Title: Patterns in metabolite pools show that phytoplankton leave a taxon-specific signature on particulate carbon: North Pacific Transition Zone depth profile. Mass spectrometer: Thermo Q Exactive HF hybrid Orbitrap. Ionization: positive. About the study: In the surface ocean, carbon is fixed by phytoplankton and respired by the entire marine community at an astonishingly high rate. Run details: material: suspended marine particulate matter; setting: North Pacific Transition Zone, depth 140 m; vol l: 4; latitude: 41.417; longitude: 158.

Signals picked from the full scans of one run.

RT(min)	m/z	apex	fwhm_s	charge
21.49	74.097	1.0e6	441	-
21.50	104.071	2.4e5	81	-
21.52	112.087	3.7e5	4	-
21.55	166.046	2.5e6	38	-
21.58	151.035	2.6e6	403	-
21.58	201.039	7.3e5	393	-
21.58	90.092	4.8e5	65	-
21.58	153.033	3.9e5	394	1
21.58	119.090	3.7e5	71	-
21.59	95.044	6.4e5	8	-
21.68	95.044	7.5e5	13	-
21.89	142.052	1.1e6	400	-
21.91	95.044	6.7e5	6	-
21.94	64.016	7.6e5	10	-
21.94	165.070	7.5e5	5	-
21.95	122.006	1.3e6	10	1
21.98	119.082	1.7e7	4	-
